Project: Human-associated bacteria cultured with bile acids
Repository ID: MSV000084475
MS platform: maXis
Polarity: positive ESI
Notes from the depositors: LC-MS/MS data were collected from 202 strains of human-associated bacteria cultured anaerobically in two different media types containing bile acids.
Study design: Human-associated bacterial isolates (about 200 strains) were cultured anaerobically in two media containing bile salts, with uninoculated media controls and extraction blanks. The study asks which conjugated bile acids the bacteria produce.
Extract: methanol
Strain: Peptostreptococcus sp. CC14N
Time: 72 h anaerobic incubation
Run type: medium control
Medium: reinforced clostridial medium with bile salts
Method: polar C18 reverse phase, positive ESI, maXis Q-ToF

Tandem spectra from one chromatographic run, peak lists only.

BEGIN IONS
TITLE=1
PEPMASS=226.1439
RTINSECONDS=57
84.0609 31
86.0777 5
98.0417 5
110.0532 15
112.0587 7
125.0540 96
127.0703 6
129.0860 5
153.0511 4
154.0588 28
155.0618 4
181.1210 18
209.1163 100
210.1204 7
226.1437 15
END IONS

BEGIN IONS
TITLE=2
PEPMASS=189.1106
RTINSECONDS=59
84.0612 43
85.0641 6
86.0765 100
87.0805 13
111.0743 7
116.0542 8
120.0625 4
139.0709 5
END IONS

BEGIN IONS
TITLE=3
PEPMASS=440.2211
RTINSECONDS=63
84.0248 4
84.0620 3
86.0786 2
102.0354 2
110.0538 11
112.0686 6
114.0840 3
115.0697 2
116.0552 3
116.0688 2
127.0697 4
129.0857 5
130.0325 4
136.0578 2
140.0664 12
141.0500 6
152.0433 4
155.0672 2
158.0770 13
169.0472 2
175.1038 14
177.0181 2
181.0797 2
187.0605 2
212.1287 6
213.1138 3
237.1238 5
255.1351 38
256.1376 7
266.1042 3
269.1157 2
312.1591 7
380.1931 4
398.2005 3
423.1984 4
440.2213 100
END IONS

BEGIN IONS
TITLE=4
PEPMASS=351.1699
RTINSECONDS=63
84.0242 9
84.0612 27
85.0096 5
86.0777 46
96.0264 8
97.0103 11
99.0261 5
110.0519 13
126.0763 7
127.0227 10
128.0894 7
129.0858 27
136.0574 7
144.0504 8
154.0343 14
156.0529 4
164.0929 54
165.0930 4
168.0880 8
170.1024 6
184.0466 5
189.1108 9
194.1021 12
196.1187 5
202.0599 19
212.1163 38
213.1179 5
220.0717 5
230.1285 100
231.1286 10
267.1243 90
268.1280 12
297.1357 19
315.1482 37
316.1476 8
333.1593 7
END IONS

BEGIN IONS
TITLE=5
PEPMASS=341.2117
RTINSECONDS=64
75.0355 9
84.0252 27
84.0608 49
86.0764 30
98.0436 12
101.0524 9
110.0533 73
112.0692 15
115.0684 13
116.0182 8
127.0722 10
129.0862 67
130.0694 17
136.0573 33
147.0613 12
147.0977 39
152.0635 11
155.0685 8
156.0644 9
164.0652 12
166.0822 11
167.1035 9
178.1218 8
187.0953 9
195.0999 8
199.0931 10
226.1444 20
227.1010 27
235.0663 8
240.1216 8
244.1178 15
244.1539 100
245.1564 8
251.1382 8
275.1392 8
341.2097 27
END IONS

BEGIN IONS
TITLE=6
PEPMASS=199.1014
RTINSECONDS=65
83.0405 6
84.0600 5
86.0771 20
93.0265 5
110.0536 100
111.0545 5
166.0468 8
178.1221 5
END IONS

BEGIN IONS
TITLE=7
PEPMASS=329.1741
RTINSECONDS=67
84.0238 15
84.0619 20
86.0402 16
86.0763 24
102.0382 8
110.0523 27
111.0560 7
112.0700 6
113.0539 21
114.0426 4
120.0661 5
127.0700 100
128.0749 10
129.0857 31
130.0339 6
130.0847 5
136.0433 5
139.0675 6
148.0452 6
155.0662 73
156.0688 6
157.1191 4
161.0597 6
169.1192 13
170.1247 5
173.0795 5
175.1035 11
185.0929 5
197.1163 11
198.0732 5
212.1153 5
232.1344 5
236.0632 4
244.1541 6
268.1252 6
272.1507 5
END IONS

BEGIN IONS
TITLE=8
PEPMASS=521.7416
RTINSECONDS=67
85.0077 24
86.0398 18
86.0776 16
91.0180 14
97.0103 28
127.0218 22
129.0860 13
143.1034 100
145.0353 21
145.0831 43
147.0987 13
152.0381 10
163.0547 12
166.0419 11
171.0626 33
171.0979 20
173.1131 14
195.0615 12
214.1052 13
216.0839 19
216.1223 17
242.1033 51
244.1544 14
272.1178 11
275.1282 17
307.1483 11
341.2101 49
355.6589 19
368.1855 11
386.1974 60
387.2088 15
425.2128 13
428.2082 13
435.2074 11
436.6847 11
443.2218 11
END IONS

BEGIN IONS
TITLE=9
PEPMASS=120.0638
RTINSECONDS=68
77.0180 45
91.0350 41
93.0507 9
95.0306 12
102.0280 10
103.0361 100
104.0388 9
105.0273 17
118.0488 6
120.0641 22
END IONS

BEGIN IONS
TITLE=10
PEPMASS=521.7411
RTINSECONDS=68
85.0094 15
86.0409 9
86.0774 12
109.0110 10
127.0221 21
129.0842 13
143.1022 100
144.1045 16
145.0347 13
145.0827 23
163.0563 14
171.0606 22
171.0997 19
173.1185 15
185.0788 12
187.0973 19
203.0923 16
214.1037 13
216.1210 23
235.0984 23
242.1028 40
244.1556 20
247.0999 12
272.1183 10
275.1302 18
307.1562 11
341.2111 77
355.6570 23
386.2001 39
387.2011 17
437.1947 10
443.2274 11
444.2269 13
449.1959 13
467.2044 14
519.2722 10
END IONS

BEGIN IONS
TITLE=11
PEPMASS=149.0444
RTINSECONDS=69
77.0178 44
79.0329 48
84.0242 10
91.0342 28
93.0487 11
95.0294 15
103.0359 100
104.0390 19
105.0274 23
131.0371 7
END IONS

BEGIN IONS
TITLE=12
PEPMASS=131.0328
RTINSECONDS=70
77.0185 63
84.0621 4
95.0301 17
102.0279 8
103.0362 100
104.0382 12
105.0278 26
END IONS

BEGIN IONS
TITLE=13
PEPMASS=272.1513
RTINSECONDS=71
84.0611 41
91.0358 7
101.0920 6
110.0538 21
112.0712 9
120.0614 5
122.0543 9
125.0936 5
126.0386 5
127.0713 100
128.0528 11
128.0777 9
129.0873 13
130.0692 7
130.0931 5
136.0580 10
140.0567 4
143.0653 8
147.0636 4
155.0671 20
156.0723 5
156.9300 5
166.0701 5
168.1218 5
169.1206 5
175.1042 8
183.1386 5
185.0942 5
187.0991 5
195.0926 7
209.0834 6
215.1277 69
227.1078 7
242.1890 5
254.1028 4
258.1448 6
END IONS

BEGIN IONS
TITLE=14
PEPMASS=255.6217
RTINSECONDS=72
83.0398 6
84.0613 18
86.0766 13
95.0410 8
98.0412 9
102.0390 9
110.0532 68
112.0691 8
113.0515 6
116.0534 17
120.0619 9
127.0691 13
129.0872 15
143.0411 6
143.0661 8
155.0635 20
164.1040 8
167.1043 6
169.1195 7
175.1067 8
176.0747 7
176.1045 6
178.0838 11
181.0485 8
181.0823 5
183.1003 7
194.1110 13
195.1010 100
196.1095 16
197.1150 27
210.1151 11
212.1147 8
230.1310 11
232.1285 9
235.1106 6
253.1203 9
END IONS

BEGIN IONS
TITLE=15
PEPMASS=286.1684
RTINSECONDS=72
84.0240 8
84.0619 10
86.0769 32
100.0574 4
110.0547 21
112.0655 5
114.0832 4
115.0710 5
115.1055 5
116.0532 100
117.0553 7
120.0646 11
124.0466 4
125.0559 5
129.0878 14
130.0688 4
132.0868 5
138.0510 6
143.0657 8
143.1035 20
152.0399 11
156.0641 4
159.0638 5
167.0729 4
169.1203 5
171.1010 5
171.1359 5
175.1052 7
181.0827 18
187.0969 14
188.1015 6
189.1100 5
192.1064 4
215.1235 5
229.0929 6
234.1333 4
END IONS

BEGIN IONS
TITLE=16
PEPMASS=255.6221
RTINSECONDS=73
84.0252 8
84.0609 13
85.0090 7
86.0775 23
103.0359 8
110.0531 92
111.0564 24
112.0228 8
116.0544 26
120.0631 24
122.0545 7
127.0695 22
128.0737 7
129.0838 19
147.0993 9
155.0681 14
156.0618 12
161.0544 9
163.0747 10
166.0462 20
167.1042 12
169.1188 14
187.0962 7
194.1089 14
195.1007 100
196.1040 26
197.1136 8
206.0790 9
207.0780 8
209.1171 8
211.0977 8
211.1351 9
234.1115 16
235.1104 21
249.0928 7
251.1409 8
END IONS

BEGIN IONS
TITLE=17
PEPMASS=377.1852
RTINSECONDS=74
86.0764 9
114.0758 5
116.0527 8
120.0645 25
129.0860 7
150.0768 26
166.0729 7
180.0876 8
182.1030 4
183.0963 4
198.1005 20
215.1272 5
216.1118 100
217.1149 8
234.1215 5
293.1394 24
295.1566 11
341.1663 24
342.1681 6
343.1848 4
359.1776 7
END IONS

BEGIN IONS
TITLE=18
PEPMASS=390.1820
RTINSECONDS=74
84.0241 21
84.0614 11
86.0413 6
86.0769 100
87.0812 7
102.0361 40
110.0549 7
113.0552 5
120.0632 6
129.0877 16
130.0338 31
136.0596 6
141.0858 6
143.1034 6
146.0161 5
147.0597 5
148.0457 21
152.0930 5
166.0714 9
167.0667 4
171.0648 5
171.1046 6
195.0670 9
209.0804 5
213.0746 7
215.1263 31
216.1297 6
226.1066 5
241.0704 9
243.1233 5
245.1085 5
253.1432 5
259.0822 18
260.0743 5
324.1177 5
342.1348 4
END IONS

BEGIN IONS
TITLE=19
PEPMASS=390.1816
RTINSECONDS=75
84.0252 23
84.0623 5
86.0405 8
86.0770 100
101.0545 10
102.0383 19
103.0403 5
110.0514 14
112.0649 6
120.0638 12
127.0709 5
129.0863 11
130.0339 12
141.0499 8
148.0457 29
152.0935 6
155.0650 5
156.0595 5
159.0600 7
164.0949 7
167.0663 10
169.0826 6
197.1156 5
209.0836 5
213.0773 12
215.1274 49
216.1281 10
241.0709 43
242.0742 6
243.1247 17
259.0831 45
260.0793 10
271.1735 5
277.0961 7
296.1340 5
384.1950 9
END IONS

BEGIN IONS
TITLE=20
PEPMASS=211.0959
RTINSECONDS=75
80.9231 4
84.0240 14
84.0629 30
84.9403 10
85.0270 4
85.0657 8
86.0412 38
86.0766 12
96.0242 7
96.0645 4
98.0420 90
98.9697 5
99.0447 6
103.0363 7
110.0523 8
114.0377 54
116.0510 7
119.0443 4
120.0656 21
125.0002 4
125.9828 4
129.0871 5
136.0695 4
136.0941 4
139.0759 5
152.0588 5
152.1356 4
158.0851 5
158.9591 4
165.0677 4
167.0802 4
167.1044 5
170.0510 4
183.0928 5
209.0766 8
211.0948 100
END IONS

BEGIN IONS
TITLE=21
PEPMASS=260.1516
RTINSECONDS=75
75.0340 6
84.0250 11
84.0615 18
86.0770 100
87.0804 5
90.0353 5
110.0538 4
120.0636 4
129.0867 8
130.0863 4
143.1021 47
187.1293 5
244.1572 5
END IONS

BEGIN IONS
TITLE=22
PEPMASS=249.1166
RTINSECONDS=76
81.0240 11
83.0402 15
84.0239 13
84.0612 63
85.0098 9
86.0764 100
87.0355 8
87.0840 13
88.0198 29
95.0426 15
96.0270 9
96.0631 10
98.0049 8
104.0358 42
107.0311 17
110.0066 36
110.0529 80
111.0092 24
112.0112 8
112.0699 14
113.0895 18
114.0904 14
116.0536 10
120.0648 27
125.0275 8
129.0856 45
132.0851 10
133.0157 23
136.0621 19
141.0882 22
142.0899 18
150.0419 20
156.0993 11
158.0827 8
166.0738 9
175.1059 12
END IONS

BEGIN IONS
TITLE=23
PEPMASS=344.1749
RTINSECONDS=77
84.0256 28
84.0599 21
86.0763 26
98.0808 7
102.0375 39
110.0532 35
116.0531 100
117.0577 13
120.0633 6
127.0683 6
129.0854 25
130.0326 12
130.0897 11
136.0463 11
141.0467 7
141.0867 7
143.0672 7
147.0973 9
158.0758 7
166.0711 7
169.1189 8
173.1155 7
177.0739 7
181.0861 21
183.1026 6
201.1115 87
202.1151 9
208.0985 5
214.0955 6
227.0914 79
228.0958 8
229.1046 32
230.1019 6
231.1180 7
244.1587 10
264.1075 6
END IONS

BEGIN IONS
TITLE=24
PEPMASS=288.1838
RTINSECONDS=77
84.0244 6
84.0617 15
85.0080 4
86.0770 100
87.0799 7
88.0209 4
95.0407 5
100.0584 5
102.0359 5
103.0332 4
110.0527 15
113.0533 8
116.0516 16
120.0612 10
127.0707 4
129.0868 16
141.0885 7
143.1017 8
156.0517 4
157.0924 5
167.1068 5
175.1007 17
183.1369 5
185.1515 22
215.1292 13
227.0937 5
229.1409 4
249.0810 4
255.1035 4
271.1674 4
END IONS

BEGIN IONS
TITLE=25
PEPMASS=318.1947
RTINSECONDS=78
84.0240 6
84.0610 17
86.0408 6
86.0767 100
110.0542 7
128.0911 7
129.0854 6
130.0316 7
143.1024 15
173.1153 55
174.1165 5
185.1516 20
201.1108 4
215.1292 5
END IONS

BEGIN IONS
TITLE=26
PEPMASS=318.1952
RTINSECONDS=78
84.0239 7
84.0597 10
86.0768 100
87.0800 5
102.0363 4
128.0899 4
129.0870 7
130.0336 5
143.1031 18
159.0770 4
173.1145 54
174.1180 9
185.1515 19
205.0657 4
215.1287 7
END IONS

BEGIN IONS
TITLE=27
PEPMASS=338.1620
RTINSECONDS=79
84.0245 56
84.0605 8
86.0768 22
102.0361 45
112.0686 26
113.0546 4
129.0879 8
130.0335 45
131.0363 5
136.0567 4
148.0450 38
157.0939 19
169.0862 9
199.0959 18
226.1116 5
227.0914 11
241.0701 19
241.1178 26
242.1175 5
244.1552 7
258.1493 36
259.0904 5
259.1553 6
269.1159 25
285.1584 6
286.1419 100
287.1478 16
289.0627 4
312.1827 5
END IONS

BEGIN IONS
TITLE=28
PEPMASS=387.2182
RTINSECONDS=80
84.0247 17
84.0629 9
86.0767 35
102.0360 20
110.0558 15
112.0734 7
113.0556 6
127.0743 8
129.0490 5
129.0842 10
130.0329 9
132.0893 5
141.0507 13
148.0451 17
155.0709 5
169.0850 6
170.1017 7
173.1147 30
181.0813 4
187.0950 100
188.0968 10
197.1165 16
201.1118 5
215.1281 28
226.1097 4
240.1237 5
241.0692 5
243.1299 5
283.0941 4
299.1571 5
385.0915 4
END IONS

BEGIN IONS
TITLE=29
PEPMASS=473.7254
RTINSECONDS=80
84.0247 13
84.0609 19
86.0399 33
86.0769 58
97.0096 11
129.0859 69
136.0510 14
143.0649 11
143.1022 100
148.0438 12
152.0393 11
157.1187 42
159.0641 24
171.0620 15
171.0968 10
175.0727 11
177.0727 33
183.1325 15
185.1149 28
185.1513 18
186.1112 27
188.0889 11
211.1334 12
244.0799 15
244.1182 15
245.0697 17
262.0947 19
299.1655 44
311.1187 10
327.1637 11
337.1551 21
342.1477 11
375.1725 11
379.6587 14
388.6678 78
389.6668 28
END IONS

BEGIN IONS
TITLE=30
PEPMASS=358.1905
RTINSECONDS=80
84.0251 22
84.0601 47
86.0413 30
86.0771 100
101.0529 13
110.0543 31
116.0531 7
129.0865 43
130.0339 12
132.0868 26
133.0896 8
136.0607 17
141.0853 12
143.1022 60
148.0454 21
152.0701 9
169.0860 22
171.0973 16
179.0842 8
181.0943 8
183.1007 11
183.1352 68
184.1419 9
189.0740 69
189.1079 17
193.9661 6
197.1183 7
209.0817 7
211.1346 13
223.1066 8
226.1399 8
232.0681 7
240.1267 10
244.1586 8
261.1357 8
286.1615 14
END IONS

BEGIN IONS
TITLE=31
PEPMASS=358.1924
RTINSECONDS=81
84.0255 38
84.0611 27
85.0625 10
86.0401 45
86.0766 100
102.0363 12
110.0515 20
112.0669 10
127.0697 8
129.0861 39
130.0338 22
132.0858 49
141.0863 19
143.1023 26
148.0419 11
155.1016 8
165.0417 13
167.0718 9
169.0833 37
169.1181 20
171.0981 12
173.0767 9
181.0835 27
183.1344 76
184.1363 13
185.1504 10
189.0755 69
189.1110 29
209.0814 16
210.0808 10
211.1332 25
215.1291 8
216.1272 10
226.1190 10
261.1367 18
265.0372 8
END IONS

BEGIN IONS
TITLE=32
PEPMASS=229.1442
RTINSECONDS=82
76.0172 13
82.0306 24
84.0248 75
84.0598 29
86.0764 100
103.0376 30
104.0442 13
107.0591 13
110.0533 60
111.0746 20
113.9471 12
115.0706 12
116.0550 35
119.0314 13
120.0614 18
121.0565 19
124.0961 21
128.0905 14
129.0889 42
132.0641 16
134.9407 17
136.0258 12
136.9361 12
146.0588 19
146.0793 23
151.1110 12
156.0609 13
166.0466 15
181.0347 14
182.0161 42
183.0166 31
183.0996 34
197.0980 12
206.0927 12
220.1363 14
229.1433 20
END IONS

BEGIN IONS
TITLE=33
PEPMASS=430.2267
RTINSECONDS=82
84.0245 17
86.0405 10
86.0774 53
110.0538 25
127.0699 12
129.0851 30
130.0336 51
134.0222 8
135.0410 9
136.0466 10
143.0667 37
143.1031 18
144.1096 12
147.0610 60
148.0502 9
152.0680 33
171.0622 100
181.0811 10
183.0995 12
187.0939 19
189.0717 17
190.0823 10
199.0615 9
200.0643 9
201.1104 14
231.0851 19
240.1264 16
241.1021 10
258.0972 10
260.1493 16
261.1304 10
284.1498 16
311.1616 9
313.1434 9
395.1870 9
401.2273 9
END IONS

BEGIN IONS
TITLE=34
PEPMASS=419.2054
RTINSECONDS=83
84.0245 40
84.0609 18
86.0766 42
101.0544 11
102.0355 25
110.0522 20
129.0855 40
130.0339 40
143.1022 16
147.0595 16
148.0456 34
159.0638 11
169.0869 13
171.0641 12
175.1037 11
185.1508 10
187.0948 100
189.1087 16
193.0805 10
200.0928 13
205.1067 38
209.1157 11
215.0907 89
225.0733 11
228.1267 10
229.1459 10
230.1299 12
239.1115 11
241.0709 16
241.1425 17
247.1002 14
261.1165 12
338.1642 21
372.1880 13
395.1803 11
396.1882 12
END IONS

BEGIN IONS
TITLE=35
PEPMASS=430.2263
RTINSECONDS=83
83.0440 11
84.0253 30
84.0615 17
86.0422 19
86.0774 68
101.0518 13
110.0565 57
127.0691 12
129.0856 52
130.0332 44
132.0853 24
136.0596 11
143.0660 31
143.1030 34
147.0616 47
152.0688 45
155.0659 24
156.0611 11
171.0626 100
187.0927 28
189.0761 11
201.1118 17
225.1501 20
231.0873 11
236.0927 15
242.1745 13
256.1632 11
260.1483 23
261.1386 13
269.1125 14
275.1374 11
284.1500 25
293.1562 15
311.1613 16
317.1773 11
395.1883 16
END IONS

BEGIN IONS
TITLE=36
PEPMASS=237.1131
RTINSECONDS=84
84.0627 9
86.0765 8
103.0361 11
110.0527 6
112.0684 5
120.0645 100
121.0688 9
129.0852 17
136.0611 5
END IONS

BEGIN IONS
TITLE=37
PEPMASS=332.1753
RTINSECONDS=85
83.0434 4
84.0247 20
84.0613 33
86.0769 100
87.0789 7
90.0350 15
102.0380 14
108.0260 5
110.0528 18
115.0694 5
120.0626 4
122.0432 10
127.0743 4
129.0475 5
129.0849 11
130.0352 5
131.0993 4
136.0643 4
144.0688 4
155.0656 8
156.0627 7
157.0435 6
159.0748 6
183.1368 7
197.1139 5
200.0875 8
201.0764 32
215.1276 14
231.1170 6
245.0796 4
END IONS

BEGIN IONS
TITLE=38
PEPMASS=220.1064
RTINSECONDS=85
77.0162 6
81.0358 5
84.0620 15
86.0772 34
90.0350 13
93.0497 10
96.0638 7
97.0541 6
98.0053 15
103.0354 30
107.0318 10
110.0534 37
112.0686 11
115.0693 4
120.0636 100
121.0652 7
124.0608 15
125.0609 7
130.0495 33
132.0284 15
136.0607 5
142.0719 8
143.0672 4
147.0294 5
157.0620 9
158.0436 24
158.0657 6
165.0366 4
168.0762 5
173.1128 7
175.0715 14
178.1126 5
184.0811 5
190.1208 5
197.0914 6
217.0412 5
END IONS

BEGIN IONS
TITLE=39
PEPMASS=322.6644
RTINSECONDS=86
84.0614 23
86.0405 88
86.0767 92
87.0432 10
102.0352 9
110.0528 9
112.0695 23
115.0658 9
116.0534 23
117.0568 7
120.0630 26
121.0647 9
129.0859 22
133.0810 8
143.0658 19
143.1025 100
144.1080 11
157.0908 8
158.0811 12
159.0636 23
171.0624 28
171.0987 18
172.0582 7
173.1173 19
174.1213 11
175.1066 51
176.1077 9
187.0589 9
207.1037 8
227.0915 8
238.1082 16
272.1162 12
281.0164 7
299.0207 12
300.1049 19
304.1550 15
END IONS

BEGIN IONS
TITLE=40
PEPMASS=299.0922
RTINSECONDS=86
83.0399 15
84.0242 17
84.0611 73
85.0645 21
86.0764 71
91.0367 15
92.9654 9
102.0368 15
110.0542 100
119.0357 14
120.0634 29
122.0102 15
126.0771 28
129.0856 40
130.0832 18
137.0634 16
139.9949 12
140.0650 29
143.1034 15
155.1029 53
156.1032 16
164.0150 11
166.0793 11
171.0641 17
172.0832 48
173.1150 33
175.1079 18
187.0999 13
192.0890 12
201.1103 52
202.1123 10
216.1147 11
227.0950 10
237.0429 10
254.0748 17
256.1248 12
END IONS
